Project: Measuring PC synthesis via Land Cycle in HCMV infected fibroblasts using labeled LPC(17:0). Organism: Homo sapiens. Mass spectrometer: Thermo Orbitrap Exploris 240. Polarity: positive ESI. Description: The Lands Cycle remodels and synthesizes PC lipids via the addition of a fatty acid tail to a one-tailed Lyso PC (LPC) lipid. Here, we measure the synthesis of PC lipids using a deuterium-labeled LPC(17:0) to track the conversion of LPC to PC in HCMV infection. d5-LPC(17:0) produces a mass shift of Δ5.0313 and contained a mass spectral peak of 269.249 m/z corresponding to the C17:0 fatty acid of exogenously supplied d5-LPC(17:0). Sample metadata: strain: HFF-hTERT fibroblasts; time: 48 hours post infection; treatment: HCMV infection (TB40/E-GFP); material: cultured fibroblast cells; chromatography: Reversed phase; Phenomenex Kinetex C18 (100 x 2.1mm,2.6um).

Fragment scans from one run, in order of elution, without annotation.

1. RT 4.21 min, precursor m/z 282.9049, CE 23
                m/z  Relative intensity
=======================================
            66.0508                 450
            78.0264                 483
            93.0874                 538
           111.0330                 482
           202.0656                 999

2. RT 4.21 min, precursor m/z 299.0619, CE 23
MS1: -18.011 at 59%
                m/z  Relative intensity
=======================================
            71.0270                 354
            93.1150                 364
           132.0243                 349
           225.1275                 753
           299.0618                 999

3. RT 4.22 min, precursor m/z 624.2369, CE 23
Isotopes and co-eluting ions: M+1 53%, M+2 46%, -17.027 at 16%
                m/z  Relative intensity
=======================================
            66.9631                 792
            75.9915                 999
           201.2041                 787
           376.2658                 878
           474.0700                 888
           483.0067                 965

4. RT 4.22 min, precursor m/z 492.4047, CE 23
                m/z  Relative intensity
=======================================
            63.2048                 829
            63.5972                 993
            72.8170                 999
            74.0475                 851
           113.7214                 885
           160.2729                 805
           257.6406                 850
           301.8400                 971
           319.5042                 956

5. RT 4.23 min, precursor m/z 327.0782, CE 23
                m/z  Relative intensity
=======================================
            60.9997                 156
            92.9818                 160
           100.8966                 151
           129.0248                 149
           153.9559                 163
           185.2034                 139
           240.9592                 151
           327.0780                 999

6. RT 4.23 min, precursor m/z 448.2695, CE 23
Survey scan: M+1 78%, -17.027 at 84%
                m/z  Relative intensity
=======================================
            59.6150                 812
            61.5651                 979
            73.4259                 868
            89.3301                 790
           161.8434                 859
           169.5826                 968
           180.7184                 897
           383.0839                 819
           419.3444                 999

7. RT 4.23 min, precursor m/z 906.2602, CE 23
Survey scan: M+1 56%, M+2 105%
                m/z  Relative intensity
=======================================
           356.0722                 910
           430.0931                 907
           657.0029                 999
           825.1536                 863

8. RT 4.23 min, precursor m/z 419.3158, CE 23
                m/z  Relative intensity
=======================================
            54.0289                 309
            66.0192                 281
           181.8631                 315
           231.0539                 320
           282.9059                 307
           305.2917                 300
           363.1712                 999
           377.3174                 334
           395.8434                 285

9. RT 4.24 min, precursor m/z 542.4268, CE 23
                m/z  Relative intensity
=======================================
            60.0482                 460
            69.0589                 494
            85.9646                 463
           202.0656                 999
           224.1915                 462

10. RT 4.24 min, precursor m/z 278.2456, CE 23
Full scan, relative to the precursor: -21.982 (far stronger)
                m/z  Relative intensity
=======================================
            78.0962                 227
           109.8818                 263
           118.8344                 240
           144.0159                 247
           278.2455                 999

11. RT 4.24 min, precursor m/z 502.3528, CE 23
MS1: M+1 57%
                m/z  Relative intensity
=======================================
           190.9787                 419
           255.8881                 483
           281.0522                 483
           299.0617                 999
           415.0380                 884
           443.2909                 577

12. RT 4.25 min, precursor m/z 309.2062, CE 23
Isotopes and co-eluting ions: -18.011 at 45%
                m/z  Relative intensity
=======================================
            55.4186                 999
            58.5627                 760
            85.0152                 945
            94.2559                 822
           116.2052                 817
           119.2799                 821
           158.3817                 912
           179.9724                 781

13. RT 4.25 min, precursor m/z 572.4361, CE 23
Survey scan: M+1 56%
                m/z  Relative intensity
=======================================
            79.0775                 822
            99.8951                 748
           104.1377                 877
           106.0856                 755
           116.8924                 799
           274.2856                 788
           336.2398                 999

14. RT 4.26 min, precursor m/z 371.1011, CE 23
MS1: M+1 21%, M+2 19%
                m/z  Relative intensity
=======================================
            50.0399                 349
            89.9752                 398
           355.0696                 999

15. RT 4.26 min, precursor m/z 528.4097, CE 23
                m/z  Relative intensity
=======================================
            90.0086                 774
            96.9906                 731
            97.1153                 626
           126.0168                 917
           133.0860                 999
           154.0632                 706
           230.0576                 642
           266.1740                 686
           302.8255                 781
           328.0342                 690
           477.5137                 880

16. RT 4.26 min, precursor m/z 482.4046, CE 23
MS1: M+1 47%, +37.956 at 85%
                m/z  Relative intensity
=======================================
            56.0009                 921
            65.0374                 988
           105.9715                 957
           452.9062                 999

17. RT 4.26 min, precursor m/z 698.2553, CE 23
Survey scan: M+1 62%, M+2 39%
                m/z  Relative intensity
=======================================
           221.0840                 854
           239.0946                 615
           295.1031                 999
           369.1219                 421
           406.2431                 428
           477.6864                 416
           515.1419                 411
           593.7963                 481

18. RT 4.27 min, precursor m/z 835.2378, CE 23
                m/z  Relative intensity
=======================================
           106.3195                 913
           237.5352                 926
           298.6161                 999
           401.9432                 983

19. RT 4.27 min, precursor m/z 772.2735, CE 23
                m/z  Relative intensity
=======================================
           107.9666                 987
           140.0672                 999
           221.0850                 987
           235.0541                 844
           316.2145                 781
           358.8514                 814
           464.5107                 881
           496.3590                 851
           500.9073                 779

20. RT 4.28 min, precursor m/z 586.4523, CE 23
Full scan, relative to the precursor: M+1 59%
                m/z  Relative intensity
=======================================
            85.1013                 775
            90.0100                 743
            94.8553                 770
           133.0857                 863
           210.8759                 769
           249.9949                 999
           289.7668                 758
           385.4567                 769

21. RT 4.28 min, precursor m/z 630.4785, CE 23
                m/z  Relative intensity
=======================================
            81.0549                 607
           100.8843                 494
           202.0891                 999
           227.8718                 515
           256.8333                 500

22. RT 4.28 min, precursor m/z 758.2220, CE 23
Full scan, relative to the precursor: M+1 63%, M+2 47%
                m/z  Relative intensity
=======================================
           149.0449                  86
           167.0559                  72
           221.0845                 121
           225.0422                 101
           239.0951                 225
           281.0511                 235
           295.1030                 102
           299.0616                 999
           355.0706                 351
           359.0284                 294
           415.0365                 388
           429.0880                 508
           503.1071                 530
           758.2209                  67

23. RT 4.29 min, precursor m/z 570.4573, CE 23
                m/z  Relative intensity
=======================================
            73.0721                 529
           141.9618                 603
           154.9193                 540
           261.3015                 575
           295.2402                 606
           371.2271                 999
           424.0154                 558
           534.8144                 593

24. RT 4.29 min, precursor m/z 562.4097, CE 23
                m/z  Relative intensity
=======================================
            96.1181                 836
           111.1208                 749
           112.9700                 910
           154.8775                 941
           227.8546                 999
           439.8793                 828
           457.2478                 885
           490.0799                 859

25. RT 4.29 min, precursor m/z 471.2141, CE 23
                m/z  Relative intensity
=======================================
            69.0235                  75
            88.0862                  90
            99.8782                  88
           126.9008                  90
           160.2052                  92
           202.0890                 168
           258.2229                  81
           317.9557                 101
           471.2135                 999

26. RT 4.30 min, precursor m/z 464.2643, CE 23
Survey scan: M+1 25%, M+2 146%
                m/z  Relative intensity
=======================================
           101.8845                 900
           158.0050                 999
           244.0585                 909
           299.1416                 967

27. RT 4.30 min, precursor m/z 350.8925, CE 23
                m/z  Relative intensity
=======================================
            68.9927                 429
            90.9766                 999
           106.8957                 406
           148.1656                 399
           148.1928                 386
           213.1408                 483
           220.9363                 479
           282.9059                 810

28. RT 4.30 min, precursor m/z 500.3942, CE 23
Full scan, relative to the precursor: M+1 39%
                m/z  Relative intensity
=======================================
            60.9058                  73
            87.8982                  81
           170.1862                  77
           406.9825                  85
           421.3188                  75
           482.3825                 179
           487.8426                  91
           500.3944                 999

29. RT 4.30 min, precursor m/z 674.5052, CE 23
                m/z  Relative intensity
=======================================
            89.0599                 806
           116.0646                 755
           157.8918                 945
           267.0880                 999
           274.8886                 842
           336.0168                 777
           436.4661                 802
           524.3608                 882

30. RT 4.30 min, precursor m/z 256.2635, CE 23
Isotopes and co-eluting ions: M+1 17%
                m/z  Relative intensity
=======================================
           256.2632                 999

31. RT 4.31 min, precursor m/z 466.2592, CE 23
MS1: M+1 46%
                m/z  Relative intensity
=======================================
            60.9499                 838
            63.8862                 847
            66.9964                 999
           101.8870                 753
           120.0278                 792
           142.9543                 904
           157.8315                 939
           177.0688                 786
           245.8999                 816
           272.0031                 818
           342.9331                 754
           358.9480                 840
           406.0617                 842

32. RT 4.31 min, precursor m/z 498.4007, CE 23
                m/z  Relative intensity
=======================================
            77.1076                 765
            88.9781                 999
            89.0248                 879
           171.1861                 995
           226.9629                 938
           234.8250                 796
           383.7771                 671

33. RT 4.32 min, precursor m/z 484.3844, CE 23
                m/z  Relative intensity
=======================================
           212.2266                 999
           240.9185                 980
           314.2797                 900

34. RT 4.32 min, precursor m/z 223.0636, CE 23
                m/z  Relative intensity
=======================================
            50.0474                 112
            63.0474                 116
            70.8917                 113
           223.0639                 999

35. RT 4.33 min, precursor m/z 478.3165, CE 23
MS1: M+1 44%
                m/z  Relative intensity
=======================================
           106.9608                 919
           110.9508                 913
           195.8887                 999
           196.8541                 883
           376.1303                 743
           399.3475                 755
           445.9124                 819

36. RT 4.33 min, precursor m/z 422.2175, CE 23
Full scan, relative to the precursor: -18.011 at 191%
                m/z  Relative intensity
=======================================
            88.9783                 999
           130.1359                 743
           137.1056                 766
           141.8874                 786
           271.1951                 894

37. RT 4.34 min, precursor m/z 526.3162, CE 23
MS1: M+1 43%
                m/z  Relative intensity
=======================================
            89.0601                 864
           122.3642                 592
           167.5993                 595
           178.5733                 585
           209.8443                 539
           276.3594                 572
           327.2021                 999

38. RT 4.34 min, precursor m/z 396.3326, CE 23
                m/z  Relative intensity
=======================================
            65.9135                 808
            65.9792                 902
            88.0092                 999
           147.9377                 825
           169.9436                 858
           203.7638                 841
           329.1879                 915

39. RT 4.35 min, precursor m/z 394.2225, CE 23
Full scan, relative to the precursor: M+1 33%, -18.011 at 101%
                m/z  Relative intensity
=======================================
            69.9536                 929
            74.9360                 791
            88.9777                 999
            93.9108                 799
           103.9714                 764
           137.9889                 844
           246.7536                 822
           290.0576                 863
           294.7964                 891
           326.7615                 922

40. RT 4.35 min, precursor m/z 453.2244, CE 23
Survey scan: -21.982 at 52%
                m/z  Relative intensity
=======================================
            84.0011                 106
           125.0286                 119
           136.9684                 121
           156.0549                 129
           217.7919                 104
           224.9631                 104
           278.6911                 110
           300.7437                 142
           447.4986                 118
           453.2237                 999

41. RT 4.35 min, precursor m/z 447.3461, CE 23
                m/z  Relative intensity
=======================================
           147.8240                 425
           181.0541                 431
           214.2606                 567
           236.7425                 475
           414.9538                 421
           429.1469                 999
           430.8911                 429

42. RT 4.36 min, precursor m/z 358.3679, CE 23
                m/z  Relative intensity
=======================================
            84.0236                 102
            88.9192                  76
            95.9451                  90
           117.8583                  78
           122.1411                  81
           271.8720                  83
           302.7920                  87
           358.3689                 999

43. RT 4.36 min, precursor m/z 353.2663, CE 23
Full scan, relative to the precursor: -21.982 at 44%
                m/z  Relative intensity
=======================================
            76.9552                 110
           167.1390                 104
           183.1726                 104
           202.0657                 193
           236.0440                  96
           246.1747                 119
           258.9444                 106
           316.3740                 103
           353.2663                 999

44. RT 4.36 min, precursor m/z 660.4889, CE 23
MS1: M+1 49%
                m/z  Relative intensity
=======================================
            75.0514                 545
           133.0859                 806
           177.1124                 567
           202.0890                 999
           284.7372                 515
           326.3295                 606
           634.6206                 652

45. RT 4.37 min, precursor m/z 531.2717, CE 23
                m/z  Relative intensity
=======================================
           120.1305                  95
           146.9207                  93
           280.2128                  89
           332.6742                  92
           380.3060                  91
           518.1207                 114
           531.2709                 999

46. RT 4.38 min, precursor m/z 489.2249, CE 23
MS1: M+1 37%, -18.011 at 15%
                m/z  Relative intensity
=======================================
            68.0763                  37
            69.0179                  33
            88.1168                  34
           184.8030                  37
           202.0658                  57
           251.8938                  37
           418.9980                  47
           489.2252                 999

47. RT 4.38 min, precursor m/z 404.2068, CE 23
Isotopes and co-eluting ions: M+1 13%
                m/z  Relative intensity
=======================================
            57.0375                 887
           101.9004                 917
           251.2640                 890
           293.8326                 875
           339.0330                 999
           371.8227                 898

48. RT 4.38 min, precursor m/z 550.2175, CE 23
                m/z  Relative intensity
=======================================
            65.0529                 750
            95.0754                 840
           100.8967                 991
           110.0561                 999
           125.1071                 958
           442.8410                 871
           457.3939                 837
           463.3125                 873
           494.5016                 832

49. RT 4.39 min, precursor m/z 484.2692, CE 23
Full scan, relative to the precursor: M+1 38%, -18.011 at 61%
                m/z  Relative intensity
=======================================
           103.9637                 158
           113.9296                 160
           133.0863                 212
           209.1182                 163
           223.8501                 188
           283.2715                 188
           484.2750                 999

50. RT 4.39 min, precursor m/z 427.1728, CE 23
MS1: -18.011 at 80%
                m/z  Relative intensity
=======================================
            55.9171                 111
            76.0360                 107
           149.1680                 129
           166.7959                 119
           272.2111                 109
           375.9545                 116
           427.1728                 999

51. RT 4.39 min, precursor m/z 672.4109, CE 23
                m/z  Relative intensity
=======================================
            75.0088                 498
           138.8796                 512
           202.0889                 999
           245.9023                 569
           453.8295                 536
           474.2333                 574

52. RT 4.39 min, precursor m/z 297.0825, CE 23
                m/z  Relative intensity
=======================================
            63.9685                 847
            67.9297                 821
            76.8869                 839
           204.2482                 999
           229.0528                 927

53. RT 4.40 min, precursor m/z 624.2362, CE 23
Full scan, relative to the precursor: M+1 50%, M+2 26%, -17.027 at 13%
                m/z  Relative intensity
=======================================
           167.2158                 551
           188.8382                 724
           221.0836                 767
           232.2541                 551
           233.7767                 701
           295.1038                 999
           439.4497                 716
           446.3540                 659

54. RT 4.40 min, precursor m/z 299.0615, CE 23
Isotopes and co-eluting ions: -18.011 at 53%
                m/z  Relative intensity
=======================================
           196.2035                 346
           225.1276                 705
           270.2237                 396
           299.0623                 999

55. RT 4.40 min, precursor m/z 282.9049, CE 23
                m/z  Relative intensity
=======================================
            52.0512                 825
           127.0708                 830
           147.0979                 904
           154.9496                 866
           159.1635                 999
           172.8718                 879
           260.1664                 816

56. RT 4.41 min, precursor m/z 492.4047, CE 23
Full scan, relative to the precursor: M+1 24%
                m/z  Relative intensity
=======================================
            68.0647                 790
            88.9782                 722
           226.2160                 749
           323.1245                 685
           357.2651                 720
           366.8084                 999

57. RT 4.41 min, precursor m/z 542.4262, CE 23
                m/z  Relative intensity
=======================================
           133.0858                 999
           218.8882                 377
           262.8173                 438
           313.8521                 403
           364.0391                 453
           513.2286                 450
           525.4018                 529
           528.8811                 437

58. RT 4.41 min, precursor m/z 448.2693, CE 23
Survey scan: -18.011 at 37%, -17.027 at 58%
                m/z  Relative intensity
=======================================
            52.9908                 793
            79.9317                 813
            83.8744                 903
           230.0177                 790
           432.9883                 812
           433.3226                 999

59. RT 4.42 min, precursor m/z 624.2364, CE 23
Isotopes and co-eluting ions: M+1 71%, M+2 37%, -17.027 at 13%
                m/z  Relative intensity
=======================================
            73.0545                 234
           147.9983                 239
           157.8854                 210
           174.9450                 211
           193.1270                 198
           203.0851                 999
           237.0893                 214

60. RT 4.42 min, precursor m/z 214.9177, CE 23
                m/z  Relative intensity
=======================================
           186.9223                 474
           204.9334                 569
           214.9176                 999

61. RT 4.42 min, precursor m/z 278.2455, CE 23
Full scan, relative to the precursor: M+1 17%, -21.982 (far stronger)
                m/z  Relative intensity
=======================================
           165.1308                 203
           170.2140                 167
           241.7612                 195
           260.1797                 174
           269.3300                 182
           278.2452                 999

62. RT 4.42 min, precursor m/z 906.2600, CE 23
                m/z  Relative intensity
=======================================
           125.1111                 330
           197.8984                 346
           429.0897                 999
           451.3031                 403
           733.8528                 401

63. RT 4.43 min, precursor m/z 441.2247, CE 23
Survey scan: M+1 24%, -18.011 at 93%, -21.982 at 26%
                m/z  Relative intensity
=======================================
           109.9851                  21
           164.9590                  24
           441.2246                 999

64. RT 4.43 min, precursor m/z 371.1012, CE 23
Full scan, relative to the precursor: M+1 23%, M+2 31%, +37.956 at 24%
                m/z  Relative intensity
=======================================
            95.3371                 239
           108.2332                 235
           110.4217                 249
           122.3385                 251
           136.4659                 229
           150.9568                 238
           355.0704                 999

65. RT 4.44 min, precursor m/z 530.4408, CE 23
                m/z  Relative intensity
=======================================
            64.4902                 887
            74.8073                 869
            78.0655                 829
            81.4218                 945
            83.0025                 924
            91.6626                 849
           130.6395                 964
           146.3964                 767
           167.6134                 964
           249.4002                 859
           450.1219                 999

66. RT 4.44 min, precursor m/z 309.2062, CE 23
                m/z  Relative intensity
=======================================
            51.5513                 481
            58.3944                 545
            61.4585                 578
            66.2951                 467
            66.6644                 508
            95.6073                 623
           104.2206                 506
           136.1907                 494
           177.4341                 606
           202.0656                 999
           239.9605                 593

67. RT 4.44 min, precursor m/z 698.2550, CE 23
                m/z  Relative intensity
=======================================
            88.9958                 477
            97.9580                 588
           212.8269                 499
           221.0839                 822
           239.0954                 926
           244.7630                 455
           295.1038                 999
           306.6891                 472
           358.4356                 512
           369.1227                 601

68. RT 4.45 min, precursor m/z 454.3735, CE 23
                m/z  Relative intensity
=======================================
            74.9608                 747
            82.9909                 876
           133.0859                 999
           180.1031                 756
           311.9886                 897
           389.1540                 844
           438.9857                 884

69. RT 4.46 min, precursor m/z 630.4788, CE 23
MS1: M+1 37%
                m/z  Relative intensity
=======================================
            89.0598                 963
           220.0126                 904
           309.2944                 996
           547.7591                 999
           571.2288                 852

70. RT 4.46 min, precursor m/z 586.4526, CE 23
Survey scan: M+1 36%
                m/z  Relative intensity
=======================================
            89.0597                 600
           133.0859                 999
           134.1265                 450
           390.7540                 453
           397.3367                 474
           473.8360                 484
           492.7419                 475
           513.2978                 562
           569.4281                 510

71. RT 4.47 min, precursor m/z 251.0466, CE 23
                m/z  Relative intensity
=======================================
            75.0440                  69
           117.0910                  84
           135.0806                 306
           251.0465                 999

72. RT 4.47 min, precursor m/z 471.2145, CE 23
                m/z  Relative intensity
=======================================
            70.8062                  78
            70.8572                  82
            77.7593                  74
            99.5043                  74
           100.1692                  71
           124.8006                  77
           135.7405                  73
           245.9646                  70
           390.5260                  80
           471.2145                 999

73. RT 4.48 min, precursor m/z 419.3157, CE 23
                m/z  Relative intensity
=======================================
           109.0310                 255
           150.9270                 238
           313.2548                 209
           363.1712                 999
           375.0989                 210

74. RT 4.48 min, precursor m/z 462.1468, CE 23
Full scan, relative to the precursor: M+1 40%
                m/z  Relative intensity
=======================================
           168.9330                 207
           203.0851                 999
           273.0471                 204
           345.6564                 209

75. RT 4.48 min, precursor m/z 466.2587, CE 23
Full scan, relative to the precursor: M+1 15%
                m/z  Relative intensity
=======================================
            54.0707                 881
            90.8714                 891
            92.9408                 999
            94.1170                 972

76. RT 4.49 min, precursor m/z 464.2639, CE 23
                m/z  Relative intensity
=======================================
            66.0746                 640
            74.9216                 660
            88.9782                 999
            91.9680                 770
           151.0674                 907
           181.2327                 712
           186.8730                 674
           235.9526                 782
           292.1977                 826
           355.2941                 833
           377.7173                 842
           380.7139                 778

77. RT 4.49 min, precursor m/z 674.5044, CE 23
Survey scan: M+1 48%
                m/z  Relative intensity
=======================================
            76.1440                 776
            87.8690                 828
           116.6644                 875
           126.4594                 946
           159.2798                 761
           259.0259                 840
           303.6593                 999
           306.8866                 796

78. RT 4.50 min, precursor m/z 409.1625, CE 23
                m/z  Relative intensity
=======================================
            57.9638                  99
            66.9845                 111
            89.1170                 116
            95.9051                 133
           206.0532                 114
           216.0851                 132
           329.2327                 119
           409.1617                 999

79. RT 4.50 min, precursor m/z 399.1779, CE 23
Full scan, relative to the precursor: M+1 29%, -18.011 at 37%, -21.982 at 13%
                m/z  Relative intensity
=======================================
           118.1162                  12
           150.8350                  15
           156.8801                  14
           172.1528                  18
           346.3372                  15
           351.1964                  13
           399.1776                 999

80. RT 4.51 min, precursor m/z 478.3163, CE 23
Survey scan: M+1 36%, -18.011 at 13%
                m/z  Relative intensity
=======================================
            57.9075                 951
            58.0222                 999
           158.0158                 869
           177.2295                 935

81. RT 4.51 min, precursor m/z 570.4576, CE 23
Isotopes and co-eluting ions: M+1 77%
                m/z  Relative intensity
=======================================
            89.0597                 368
           133.0861                 511
           177.1124                 456
           207.7808                 289
           241.0145                 321
           275.7631                 384
           287.8190                 269
           371.2277                 999
           379.2097                 271
           380.8513                 266
           495.3588                 278

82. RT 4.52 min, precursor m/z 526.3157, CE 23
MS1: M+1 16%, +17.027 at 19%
                m/z  Relative intensity
=======================================
            63.9524                 230
           117.9739                 213
           135.0931                 196
           278.6959                 191
           280.7943                 211
           294.7989                 226
           327.2023                 999
           487.2585                 230

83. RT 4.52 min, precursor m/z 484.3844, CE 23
                m/z  Relative intensity
=======================================
            89.0597                 999
           142.9550                 795
           228.8657                 817
           273.9035                 763

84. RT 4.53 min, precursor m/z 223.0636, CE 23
                m/z  Relative intensity
=======================================
            86.8668                 101
           146.8826                 101
           223.0637                 999

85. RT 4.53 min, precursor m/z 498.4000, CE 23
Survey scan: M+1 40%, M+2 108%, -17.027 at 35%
                m/z  Relative intensity
=======================================
            79.9914                 693
           131.8434                 665
           148.1388                 700
           153.1667                 619
           153.9174                 637
           177.1124                 776
           261.8170                 580
           331.3855                 943
           362.3997                 623
           388.2721                 683
           481.3734                 999

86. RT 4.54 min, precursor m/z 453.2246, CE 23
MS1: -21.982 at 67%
                m/z  Relative intensity
=======================================
            97.9103                 144
           117.0627                 108
           185.1205                 125
           270.2435                 138
           397.2757                 117
           453.2248                 999

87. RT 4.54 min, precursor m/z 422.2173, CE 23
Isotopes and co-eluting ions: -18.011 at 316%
                m/z  Relative intensity
=======================================
            53.9551                 877
            80.4689                 999
            82.4438                 796
           107.3115                 836
           111.3511                 731
           118.7692                 934
           124.2799                 880
           142.0146                 839
           212.6573                 866
           256.6239                 920
           257.6977                 805
           386.8142                 890

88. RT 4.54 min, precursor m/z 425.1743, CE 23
                m/z  Relative intensity
=======================================
            80.8796                 176
           264.8410                 223
           357.1469                 236
           408.4593                 189
           425.1751                 999

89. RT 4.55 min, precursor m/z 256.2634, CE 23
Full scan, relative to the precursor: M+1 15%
                m/z  Relative intensity
=======================================
           256.2633                 999

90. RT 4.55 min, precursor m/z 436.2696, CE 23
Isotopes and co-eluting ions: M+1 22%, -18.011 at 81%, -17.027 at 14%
                m/z  Relative intensity
=======================================
            76.0054                 643
            83.0471                 645
            94.1291                 770
           190.9315                 999
           222.8626                 789
           288.2509                 988

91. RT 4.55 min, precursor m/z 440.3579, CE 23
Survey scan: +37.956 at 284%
                m/z  Relative intensity
=======================================
            80.0292                 999
            85.0513                 989
           176.0011                 761
           237.2174                 848
           333.8029                 849
